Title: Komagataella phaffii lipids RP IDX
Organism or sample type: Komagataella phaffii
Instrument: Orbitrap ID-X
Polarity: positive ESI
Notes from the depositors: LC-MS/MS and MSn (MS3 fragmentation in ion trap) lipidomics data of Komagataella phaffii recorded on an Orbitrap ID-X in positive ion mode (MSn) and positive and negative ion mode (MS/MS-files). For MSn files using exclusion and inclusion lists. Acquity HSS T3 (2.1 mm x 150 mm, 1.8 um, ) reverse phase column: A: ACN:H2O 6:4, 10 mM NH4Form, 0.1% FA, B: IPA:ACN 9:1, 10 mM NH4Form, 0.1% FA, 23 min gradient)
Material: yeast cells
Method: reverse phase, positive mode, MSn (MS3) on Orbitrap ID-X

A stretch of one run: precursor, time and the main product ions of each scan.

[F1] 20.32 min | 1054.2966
{"peaks": [[355.070, 100], [299.062, 57], [359.029, 46], [239.095, 40], [415.037, 22], [225.043, 21], [167.055, 17], [429.089, 15], [285.010, 12], [221.084, 12], [281.052, 11], [212.981, 7], [434.189, 7], [149.045, 6], [341.019, 6], [168.210, 5], [108.080, 3]]}

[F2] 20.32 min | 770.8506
{"peaks": [[634.883, 100], [566.879, 66], [498.866, 65], [702.839, 60], [430.886, 47], [362.899, 26], [634.097, 8], [635.791, 7], [753.398, 5], [226.972, 4], [635.466, 3]]}

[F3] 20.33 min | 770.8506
{"peaks": [[226.952, 100], [362.927, 40], [294.939, 11], [430.915, 11], [158.965, 7], [760.642, 4], [666.981, 4], [255.170, 3], [134.930, 3], [131.052, 3], [123.089, 2], [120.942, 2]]}

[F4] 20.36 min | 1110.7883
{"peaks": [[430.914, 100], [362.927, 87], [226.951, 58], [498.901, 27], [974.914, 25], [1086.695, 25], [488.381, 21], [584.672, 20], [425.524, 19], [158.856, 18], [207.761, 18], [140.058, 15], [129.052, 13]]}

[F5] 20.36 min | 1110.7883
{"peaks": [[838.854, 100], [702.900, 95], [906.831, 73], [770.837, 63], [974.794, 55], [634.820, 26], [430.988, 16], [940.861, 15], [566.868, 15], [1042.856, 14], [498.870, 14], [974.092, 8], [566.426, 7], [1087.603, 7], [880.013, 6], [1009.343, 5], [771.690, 5], [907.525, 5], [903.041, 5], [1008.214, 5], [923.326, 4], [701.350, 4]]}

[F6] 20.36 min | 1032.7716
{"peaks": [[828.847, 100], [760.794, 99], [692.845, 73], [896.813, 72], [964.699, 35], [624.928, 30], [556.946, 16], [965.111, 10], [897.260, 10], [690.460, 7], [930.856, 7], [770.885, 6], [852.775, 6], [556.493, 6], [761.199, 6], [956.030, 5], [623.895, 5], [944.718, 5], [879.514, 4], [963.737, 4], [827.537, 4], [761.746, 4]]}

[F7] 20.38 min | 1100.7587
{"peaks": [[828.764, 100], [896.823, 62], [692.779, 61], [760.815, 48], [624.830, 47], [964.732, 38], [965.136, 24], [897.648, 23], [930.727, 19], [1032.697, 15], [488.792, 14], [828.057, 11], [905.193, 11], [556.999, 10], [761.267, 10], [556.104, 9], [829.102, 9], [1084.247, 7], [896.301, 7], [1044.231, 7], [1023.417, 6], [827.305, 6]]}

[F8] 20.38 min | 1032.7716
{"peaks": [[226.952, 100], [420.886, 86], [352.898, 63], [430.915, 52], [845.713, 41], [239.766, 40], [437.957, 36], [279.711, 34], [265.164, 33], [134.029, 28], [108.055, 25], [113.912, 23]]}

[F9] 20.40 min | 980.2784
{"peaks": [[299.061, 100], [359.028, 76], [355.070, 71], [239.095, 46], [429.088, 37], [221.084, 25], [415.036, 24], [225.042, 23], [167.055, 19], [281.050, 18], [149.045, 17], [870.747, 14], [923.837, 14], [285.009, 14], [975.660, 13], [459.876, 12], [295.814, 12], [241.022, 12], [647.380, 12], [568.545, 12], [320.743, 11], [409.400, 11]]}

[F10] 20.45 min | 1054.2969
{"peaks": [[355.070, 100], [299.062, 70], [359.028, 51], [239.094, 40], [225.043, 29], [221.084, 20], [167.055, 20], [429.088, 19], [415.036, 19], [281.051, 11], [149.045, 10], [285.010, 9], [341.018, 7], [186.220, 7], [385.320, 7], [880.762, 7], [483.110, 6], [197.199, 6], [293.880, 6], [260.977, 5], [143.969, 4], [127.893, 4]]}

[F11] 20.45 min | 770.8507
{"peaks": [[634.902, 100], [702.861, 71], [566.906, 68], [498.931, 63], [430.917, 60], [362.884, 20], [703.875, 8], [226.885, 5], [753.648, 4], [567.754, 4], [702.322, 4], [498.353, 4], [634.475, 3], [430.203, 3], [635.771, 3], [566.494, 3], [634.038, 2], [752.110, 2], [693.528, 2]]}

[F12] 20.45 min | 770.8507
{"peaks": [[226.952, 100], [362.927, 25], [430.914, 12], [294.939, 11], [158.964, 9], [685.679, 3], [194.030, 3], [163.022, 3], [242.065, 3], [158.170, 2], [130.152, 2], [131.140, 2], [114.089, 2]]}

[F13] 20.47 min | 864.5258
{"peaks": [[847.525, 100], [743.515, 58], [639.289, 19], [477.195, 16], [829.518, 15], [848.013, 12], [329.233, 8], [841.294, 8], [829.911, 7], [725.402, 5], [655.322, 5], [352.985, 5], [846.829, 4], [785.473, 4], [796.268, 4], [522.260, 4], [745.021, 4], [605.486, 3], [592.783, 3], [435.153, 3], [375.197, 3], [843.383, 3]]}

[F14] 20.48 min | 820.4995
{"peaks": [[803.550, 100], [699.483, 73], [684.877, 16], [785.479, 16], [752.692, 13], [477.105, 9], [616.770, 8], [329.191, 7], [804.096, 5], [595.372, 5], [802.471, 5], [759.418, 4], [802.831, 4], [759.755, 4], [595.687, 4], [489.078, 4], [635.196, 4], [548.928, 4], [768.538, 3], [549.493, 3], [786.846, 3], [683.842, 3]]}

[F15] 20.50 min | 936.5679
{"peaks": [[919.566, 100], [902.609, 36], [830.768, 33], [800.650, 27], [702.892, 22], [373.336, 19], [596.041, 19], [762.889, 19], [417.346, 18], [913.248, 18], [868.742, 18], [829.583, 16], [804.761, 15], [763.447, 15], [787.541, 15], [901.528, 14], [313.221, 14], [460.868, 14], [693.594, 13], [656.628, 12], [431.114, 12], [907.607, 12]]}

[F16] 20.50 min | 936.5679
{"peaks": [[133.086, 100], [888.153, 82], [332.666, 68], [273.169, 68], [176.050, 65], [318.797, 64], [184.087, 60], [409.457, 59], [201.933, 51], [98.906, 33]]}

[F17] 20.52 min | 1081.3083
{"peaks": [[569.705, 100], [976.072, 84], [336.407, 72], [886.788, 69], [395.376, 66], [219.244, 63], [190.838, 62], [264.751, 61], [253.102, 61], [133.017, 58], [149.022, 56]]}

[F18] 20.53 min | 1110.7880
{"peaks": [[770.858, 100], [974.800, 93], [906.960, 84], [838.706, 77], [702.812, 59], [634.824, 47], [1042.859, 39], [839.010, 37], [430.937, 30], [1009.247, 23], [498.874, 18], [566.848, 18], [1049.164, 14], [940.763, 13], [839.402, 12], [1092.872, 11], [973.301, 11], [839.911, 10], [1050.482, 8], [906.506, 7], [1093.300, 7], [448.337, 7]]}

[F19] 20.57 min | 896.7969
{"peaks": [[692.849, 100], [760.815, 98], [624.859, 71], [828.821, 42], [556.775, 13], [420.866, 10], [879.818, 7], [352.832, 7], [634.783, 7], [488.765, 6], [761.508, 5], [566.823, 4], [805.358, 4], [625.237, 4], [830.067, 4], [557.155, 4], [888.140, 4], [770.715, 4], [624.487, 3], [865.979, 3], [430.976, 3], [510.437, 3]]}

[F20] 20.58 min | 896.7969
{"peaks": [[226.951, 100], [352.897, 74], [420.885, 68], [216.923, 47], [362.927, 38], [430.912, 30], [237.128, 28], [225.042, 28], [373.287, 27], [279.195, 25], [235.750, 25], [284.008, 24], [253.745, 24], [173.805, 22], [94.070, 15]]}

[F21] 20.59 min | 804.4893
{"peaks": [[787.498, 100], [683.387, 39], [788.087, 16], [702.934, 12], [373.197, 11], [681.351, 8], [313.158, 6], [684.338, 5], [786.536, 5], [430.921, 5], [786.919, 5], [699.436, 5], [769.430, 4], [635.359, 4], [639.289, 4], [566.750, 4], [309.280, 4], [768.591, 3], [770.903, 3], [634.782, 3], [704.344, 3], [463.063, 3]]}

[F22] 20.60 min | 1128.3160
{"peaks": [[355.069, 100], [299.061, 96], [359.028, 75], [239.094, 68], [225.042, 48], [356.070, 42], [360.028, 35], [300.060, 27], [429.088, 25], [430.089, 23], [167.055, 19], [415.037, 18], [281.050, 18], [221.084, 17], [285.009, 16], [240.096, 11], [313.111, 11], [149.045, 10], [1096.021, 10], [189.025, 10], [382.842, 9], [300.780, 9]]}

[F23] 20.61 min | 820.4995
{"peaks": [[803.584, 100], [699.427, 74], [785.570, 26], [684.830, 14], [752.755, 14], [477.416, 14], [595.327, 13], [616.762, 8], [548.764, 8], [699.865, 6], [329.328, 5], [309.161, 5], [328.989, 4], [804.522, 4], [325.154, 3], [784.066, 3], [539.118, 3], [760.509, 3], [481.001, 3], [611.419, 3], [357.174, 3], [353.030, 3]]}

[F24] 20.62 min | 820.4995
{"peaks": [[133.086, 100], [105.070, 78], [89.060, 68], [330.721, 68], [226.951, 56], [177.112, 55], [736.297, 54], [233.791, 52], [184.178, 51], [176.927, 48], [225.128, 47], [190.011, 45], [164.967, 45], [185.954, 42], [182.999, 42], [115.018, 36], [96.057, 29]]}

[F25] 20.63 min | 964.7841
{"peaks": [[692.830, 100], [760.843, 56], [828.733, 55], [624.728, 43], [947.854, 25], [556.884, 14], [930.765, 14], [488.952, 13], [896.770, 13], [430.944, 11], [420.780, 9], [625.212, 8], [929.627, 6], [742.981, 6], [805.447, 6], [624.421, 6], [343.275, 6], [784.870, 6], [888.200, 5], [649.533, 5], [693.824, 5], [829.542, 5]]}

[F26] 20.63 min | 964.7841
{"peaks": [[352.897, 100], [226.951, 98], [362.926, 57], [420.885, 50], [658.159, 43], [216.923, 43], [419.070, 37], [479.003, 37], [199.810, 36], [416.062, 35], [222.277, 33], [121.941, 31]]}

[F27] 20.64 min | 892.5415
{"peaks": [[133.086, 100], [361.015, 86], [360.912, 83], [794.585, 83], [757.700, 83], [444.259, 69], [105.069, 69], [458.855, 66], [213.856, 65], [118.130, 53], [109.041, 51], [110.894, 49], [123.847, 45]]}

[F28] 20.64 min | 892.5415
{"peaks": [[875.607, 100], [771.536, 30], [847.579, 13], [688.838, 12], [831.555, 11], [353.017, 11], [613.537, 9], [445.234, 9], [868.964, 8], [805.229, 8], [619.420, 7], [323.197, 7], [875.200, 6], [587.325, 6], [681.782, 6], [579.335, 6], [815.236, 5], [769.517, 5], [788.014, 5], [495.334, 5], [840.648, 5], [795.407, 5]]}

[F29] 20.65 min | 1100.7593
{"peaks": [[692.721, 100], [896.794, 93], [828.726, 82], [964.766, 74], [760.784, 55], [829.303, 31], [1032.729, 25], [897.396, 16], [971.355, 14], [1033.104, 14], [998.937, 13], [1043.237, 12], [355.052, 11], [965.164, 10], [972.212, 9], [1065.972, 9], [1083.713, 9], [556.834, 8], [880.702, 8], [1054.863, 8], [971.793, 7], [838.578, 7]]}

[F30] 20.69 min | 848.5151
{"peaks": [[225.128, 100], [133.086, 82], [105.070, 72], [156.009, 53], [120.037, 45], [110.140, 35], [104.904, 35], [89.060, 35], [97.988, 30]]}

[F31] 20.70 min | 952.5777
{"peaks": [[935.563, 100], [831.678, 60], [477.255, 37], [917.661, 29], [934.977, 18], [441.382, 16], [816.800, 15], [655.458, 15], [727.454, 14], [328.996, 13], [373.041, 13], [355.047, 12], [831.213, 12], [908.617, 12], [850.752, 11], [697.239, 11], [930.225, 10], [415.290, 9], [701.286, 9], [890.120, 9], [935.896, 8], [538.969, 8]]}

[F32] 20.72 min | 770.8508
{"peaks": [[634.878, 100], [498.871, 73], [702.914, 70], [430.952, 55], [566.920, 53], [362.895, 21], [226.963, 6], [634.460, 6], [499.782, 4], [633.884, 4], [635.815, 3], [753.567, 3], [703.650, 2]]}

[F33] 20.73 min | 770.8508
{"peaks": [[226.951, 100], [362.926, 32], [294.939, 10], [430.912, 9], [158.964, 6], [614.687, 4], [578.119, 4], [617.951, 4], [249.767, 3], [185.845, 3], [126.158, 3], [132.920, 3], [90.977, 3], [151.041, 3], [141.082, 3], [101.091, 2], [107.101, 2]]}

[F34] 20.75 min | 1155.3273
{"peaks": [[1088.047, 100], [1133.149, 74], [1054.233, 42], [1019.731, 41], [1079.812, 28], [1110.178, 28], [969.424, 27], [952.289, 27], [1139.270, 24], [1020.802, 23], [986.452, 22], [981.814, 22], [1100.138, 17], [694.918, 14], [429.369, 13], [987.251, 13], [850.753, 13], [1128.676, 12], [902.273, 12], [761.942, 12], [951.793, 12], [616.207, 11]]}

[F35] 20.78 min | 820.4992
{"peaks": [[803.603, 100], [699.504, 89], [684.841, 30], [595.280, 17], [785.522, 15], [752.744, 13], [802.674, 13], [616.726, 12], [329.205, 11], [477.364, 8], [551.422, 7], [373.116, 7], [698.568, 6], [281.188, 6], [505.127, 5], [370.976, 4], [397.182, 4], [315.320, 4], [327.194, 4], [760.582, 4], [463.139, 4], [789.396, 4]]}

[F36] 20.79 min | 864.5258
{"peaks": [[847.564, 100], [743.452, 81], [829.395, 20], [329.221, 13], [477.373, 13], [847.228, 8], [445.069, 8], [373.283, 7], [846.865, 7], [659.945, 7], [549.370, 6], [353.179, 6], [309.339, 6], [639.381, 6], [431.170, 6], [479.355, 6], [639.743, 6], [728.919, 6], [722.410, 5], [856.038, 5], [521.177, 5], [355.027, 5]]}

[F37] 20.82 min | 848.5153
{"peaks": [[133.086, 100], [225.127, 83], [105.070, 62], [300.890, 60], [546.973, 57], [622.119, 57], [688.356, 56], [329.100, 54], [226.950, 52], [335.743, 50], [240.132, 48], [137.086, 39], [110.997, 34]]}

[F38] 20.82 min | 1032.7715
{"peaks": [[896.795, 100], [760.840, 99], [828.744, 64], [692.781, 55], [624.811, 27], [964.859, 24], [488.851, 14], [897.194, 13], [930.675, 12], [556.967, 11], [430.926, 11], [625.157, 10], [735.674, 7], [964.502, 7], [998.760, 7], [420.943, 7], [362.948, 6], [922.880, 6], [861.915, 6], [770.796, 6], [761.582, 5], [896.345, 5]]}

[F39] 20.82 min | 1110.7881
{"peaks": [[838.834, 100], [974.830, 62], [906.830, 58], [770.930, 48], [702.837, 41], [634.893, 28], [430.788, 21], [566.865, 17], [498.783, 15], [1042.727, 15], [837.827, 10], [839.353, 10], [872.843, 8], [771.888, 7], [362.788, 7], [974.095, 6], [975.358, 6], [907.884, 5], [1042.356, 5], [1043.505, 5], [1065.204, 5], [1011.649, 4]]}

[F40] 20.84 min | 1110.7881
{"peaks": [[362.926, 100], [226.952, 94], [430.914, 94], [498.903, 46], [414.112, 40], [706.690, 34], [629.553, 34], [488.443, 32], [461.893, 31], [155.075, 24], [159.197, 23], [127.086, 22]]}

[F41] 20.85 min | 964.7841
{"peaks": [[692.861, 100], [760.838, 85], [828.880, 63], [624.816, 34], [896.810, 26], [557.098, 10], [488.852, 9], [693.822, 7], [829.810, 7], [420.971, 7], [352.904, 7], [702.753, 7], [760.275, 6], [941.646, 6], [896.360, 4], [710.888, 4], [556.643, 4], [703.259, 3], [437.847, 3], [919.127, 3], [931.056, 3], [761.959, 3]]}

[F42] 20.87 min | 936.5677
{"peaks": [[919.583, 100], [373.222, 14], [902.209, 14], [868.552, 14], [635.869, 13], [355.102, 12], [430.853, 11], [815.551, 11], [551.363, 11], [417.244, 11], [920.132, 10], [615.077, 10], [787.645, 9], [902.666, 9], [751.130, 9], [891.424, 8], [690.410, 8], [760.739, 8], [813.965, 8], [743.173, 8], [441.077, 8], [889.497, 8]]}

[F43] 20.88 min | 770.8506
{"peaks": [[634.890, 100], [498.800, 69], [702.909, 59], [430.936, 58], [566.900, 49], [362.824, 19], [226.979, 7], [753.549, 5], [703.520, 3], [704.013, 3], [499.583, 3], [702.514, 3], [566.315, 2], [617.812, 2], [567.434, 2], [635.734, 2]]}

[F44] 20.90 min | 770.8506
{"peaks": [[226.951, 100], [362.927, 30], [294.939, 13], [430.914, 11], [158.964, 6], [641.591, 3], [681.725, 3], [353.852, 3], [140.156, 2], [140.955, 2]]}

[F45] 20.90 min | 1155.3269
{"peaks": [[752.617, 100], [488.689, 89], [523.347, 89], [326.143, 86], [278.337, 82], [208.900, 77], [202.106, 75], [130.988, 69], [115.030, 59], [119.984, 51]]}

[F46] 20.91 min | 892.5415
{"peaks": [[105.070, 100], [133.086, 89], [488.055, 79], [294.277, 79], [615.786, 78], [755.552, 77], [424.485, 75], [224.746, 73], [263.961, 72], [221.140, 71], [322.856, 69], [169.078, 66], [213.944, 63], [224.138, 62], [170.811, 61], [158.983, 56], [128.032, 52], [96.114, 34]]}

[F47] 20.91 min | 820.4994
{"peaks": [[803.497, 100], [699.410, 70], [684.717, 14], [329.088, 13], [785.264, 13], [785.684, 11], [752.750, 11], [595.480, 11], [548.739, 9], [802.861, 6], [505.086, 6], [431.204, 6], [803.999, 5], [477.245, 5], [617.060, 5], [699.834, 5], [596.500, 4], [692.813, 4], [655.430, 3], [281.196, 3], [411.891, 3], [463.056, 3]]}

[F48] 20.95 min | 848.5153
{"peaks": [[831.529, 100], [727.577, 11], [373.343, 10], [813.466, 10], [780.688, 8], [371.048, 6], [830.738, 6], [485.316, 5], [832.090, 5], [576.835, 5], [508.726, 4], [727.238, 4], [712.859, 4], [699.499, 4], [357.330, 4], [649.107, 4], [711.719, 3], [446.860, 3], [637.248, 3], [666.125, 3], [313.214, 3], [663.608, 3]]}

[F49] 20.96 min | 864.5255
{"peaks": [[743.511, 100], [847.487, 88], [329.122, 23], [829.520, 22], [373.282, 14], [477.350, 11], [834.131, 6], [787.541, 6], [744.741, 6], [463.309, 5], [655.343, 5], [848.308, 5], [584.362, 5], [653.316, 4], [592.645, 4], [650.726, 4], [551.413, 4], [401.294, 4], [699.489, 3], [660.791, 3], [521.305, 3], [664.787, 3]]}

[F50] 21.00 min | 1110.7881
{"peaks": [[906.805, 100], [838.895, 93], [770.788, 64], [702.839, 62], [974.848, 40], [634.809, 28], [566.872, 18], [1008.321, 10], [635.139, 9], [771.203, 8], [1007.597, 7], [975.666, 7], [839.911, 7], [839.447, 7], [363.117, 6], [940.827, 6], [498.856, 6], [1010.377, 6], [1035.259, 5], [430.972, 5], [1092.886, 5], [1033.500, 4]]}

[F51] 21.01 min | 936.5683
{"peaks": [[919.540, 100], [883.568, 16], [920.060, 16], [868.647, 15], [913.573, 14], [770.887, 12], [430.946, 12], [887.913, 10], [593.456, 10], [732.757, 9], [801.002, 9], [683.470, 9], [296.905, 9], [862.204, 9], [551.976, 8], [498.186, 8], [711.426, 8], [834.698, 8], [875.596, 7], [637.409, 7], [597.002, 7], [675.454, 7]]}

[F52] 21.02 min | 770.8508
{"peaks": [[634.894, 100], [702.918, 76], [430.884, 66], [498.933, 65], [566.889, 61], [362.892, 19], [226.972, 8], [634.162, 5], [634.486, 4], [635.924, 4], [753.673, 3], [753.263, 3], [498.274, 3], [702.453, 2], [633.668, 2]]}

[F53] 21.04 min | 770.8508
{"peaks": [[226.952, 100], [362.927, 30], [430.914, 13], [294.939, 9], [158.964, 8], [741.763, 3], [183.114, 3], [194.767, 3], [311.827, 3]]}

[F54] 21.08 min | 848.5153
{"peaks": [[831.565, 100], [727.432, 21], [813.511, 10], [839.634, 9], [313.089, 8], [711.749, 8], [787.527, 8], [549.327, 8], [712.821, 7], [373.397, 7], [832.020, 6], [311.026, 6], [816.536, 5], [832.625, 5], [637.350, 5], [354.999, 5], [373.087, 5], [746.189, 4], [551.151, 4], [786.923, 4], [397.078, 4], [706.477, 4]]}

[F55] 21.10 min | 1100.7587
{"peaks": [[896.814, 100], [828.855, 77], [692.866, 50], [964.760, 49], [760.893, 44], [488.775, 29], [965.101, 24], [760.578, 23], [624.695, 21], [1032.879, 17], [1032.438, 10], [897.488, 8], [930.746, 7], [921.637, 7], [1014.626, 6], [829.497, 6], [828.042, 6], [770.744, 6], [556.951, 5], [431.419, 5], [691.029, 5], [777.221, 5]]}

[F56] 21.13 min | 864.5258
{"peaks": [[847.554, 100], [743.505, 70], [639.315, 16], [829.596, 14], [847.000, 11], [848.861, 9], [821.591, 8], [846.211, 5], [477.461, 5], [797.000, 5], [593.278, 5], [727.956, 5], [728.916, 4], [353.246, 4], [632.505, 4], [811.748, 4], [829.057, 4], [617.892, 4], [373.269, 4], [611.345, 4], [637.577, 4], [309.089, 3]]}

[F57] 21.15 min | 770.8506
{"peaks": [[634.906, 100], [702.917, 83], [498.916, 75], [566.924, 62], [430.897, 52], [362.830, 26], [226.880, 7], [753.572, 5], [633.938, 4], [635.800, 3], [635.470, 3], [567.800, 2], [634.501, 2], [565.445, 2], [497.453, 2], [754.392, 2]]}

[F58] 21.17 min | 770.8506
{"peaks": [[226.951, 100], [362.927, 35], [158.964, 9], [294.939, 8], [430.914, 7], [712.025, 4], [586.721, 3], [248.057, 3], [741.750, 3], [287.949, 3], [688.154, 3], [213.013, 3], [115.985, 2]]}

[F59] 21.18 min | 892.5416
{"peaks": [[875.545, 100], [373.186, 14], [771.427, 12], [787.644, 9], [824.928, 8], [857.526, 8], [876.676, 8], [355.227, 7], [869.720, 7], [870.048, 7], [820.875, 6], [378.722, 6], [833.275, 6], [755.450, 6], [828.882, 6], [327.143, 6], [831.484, 5], [620.872, 5], [507.115, 5], [567.710, 5], [862.195, 5], [744.370, 5]]}

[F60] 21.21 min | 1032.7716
{"peaks": [[760.805, 100], [828.791, 73], [896.802, 58], [692.705, 37], [693.083, 28], [624.794, 16], [1009.448, 13], [488.755, 9], [1009.880, 9], [862.814, 8], [898.260, 8], [964.900, 7], [625.243, 7], [897.176, 7], [895.938, 6], [420.976, 6], [828.359, 6], [556.926, 6], [897.675, 6], [1015.055, 5], [759.516, 5], [955.702, 5]]}

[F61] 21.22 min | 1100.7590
{"peaks": [[760.841, 100], [896.843, 98], [828.820, 90], [964.797, 73], [692.915, 34], [624.746, 28], [1032.739, 23], [838.751, 18], [420.869, 15], [702.828, 15], [998.877, 15], [1032.396, 15], [964.316, 14], [1078.004, 12], [896.252, 11], [1055.344, 10], [930.838, 9], [488.805, 9], [498.987, 9], [692.579, 9], [1084.217, 9], [556.662, 8]]}

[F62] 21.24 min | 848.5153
{"peaks": [[831.562, 100], [727.519, 17], [373.035, 15], [787.475, 10], [813.442, 9], [712.728, 7], [507.481, 7], [445.302, 6], [830.466, 6], [712.240, 6], [831.140, 5], [440.885, 5], [313.130, 4], [549.471, 4], [644.569, 4], [595.936, 4], [551.291, 4], [251.003, 3], [839.326, 3], [780.684, 3], [711.697, 3], [695.512, 3]]}

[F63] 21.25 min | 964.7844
{"peaks": [[692.855, 100], [760.830, 62], [828.748, 37], [829.048, 36], [896.689, 30], [624.937, 23], [556.929, 12], [420.869, 11], [947.561, 11], [948.091, 9], [702.920, 8], [488.667, 7], [761.777, 7], [828.447, 7], [720.199, 5], [566.915, 5], [862.908, 5], [864.736, 5], [761.330, 5], [947.103, 5], [907.202, 4], [431.024, 4]]}
